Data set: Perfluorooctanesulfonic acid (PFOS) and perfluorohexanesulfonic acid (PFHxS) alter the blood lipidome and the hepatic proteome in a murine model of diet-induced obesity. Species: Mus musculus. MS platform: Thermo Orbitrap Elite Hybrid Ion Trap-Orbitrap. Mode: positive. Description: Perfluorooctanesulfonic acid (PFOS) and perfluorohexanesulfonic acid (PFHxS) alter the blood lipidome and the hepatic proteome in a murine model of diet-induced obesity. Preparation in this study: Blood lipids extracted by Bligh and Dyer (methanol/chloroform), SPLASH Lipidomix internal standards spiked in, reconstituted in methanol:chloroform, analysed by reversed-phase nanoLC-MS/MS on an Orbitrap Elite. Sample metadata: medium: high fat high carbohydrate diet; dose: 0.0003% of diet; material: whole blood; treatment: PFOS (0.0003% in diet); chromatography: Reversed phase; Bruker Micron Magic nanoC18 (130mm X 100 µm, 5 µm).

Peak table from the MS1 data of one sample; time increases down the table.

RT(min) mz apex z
40.21 453.140 4.5e3 -
40.21 707.454 1.4e3 -
40.21 355.529 1.3e3 -
40.21 611.184 1.2e3 -
40.21 507.065 8.0e2 -
40.24 663.428 1.8e3 -
40.24 355.485 1.7e3 -
40.24 355.442 1.5e3 -
40.24 355.379 1.1e3 -
40.24 354.643 1.1e3 -
40.24 355.595 9.1e2 -
40.24 567.050 8.7e2 -
40.24 435.079 8.2e2 -
40.24 1222.345 8.2e2 -
40.24 530.139 7.8e2 -
40.27 619.401 1.7e3 -
40.27 354.587 1.4e3 -
40.27 355.401 1.3e3 -
40.27 355.557 1.2e3 -
40.27 354.736 1.2e3 -
40.27 434.087 1.1e3 -
40.27 355.649 7.6e2 -
40.33 369.124 3.4e3 1
40.33 355.552 1.5e3 -
40.33 575.375 1.3e3 -
40.33 355.564 1.3e3 -
40.33 354.571 1.1e3 -
40.33 439.203 9.2e2 -
40.33 727.459 9.0e2 -
40.33 531.102 7.0e2 -
40.36 683.433 1.4e3 -
40.36 1000.287 1.2e3 1
40.36 531.350 1.2e3 -
40.36 354.558 1.1e3 -
40.36 354.690 1.0e3 -
40.36 384.987 7.1e2 -
40.36 727.161 7.0e2 -
40.40 355.334 1.6e3 -
40.42 639.406 1.8e3 1
40.42 354.803 1.6e3 -
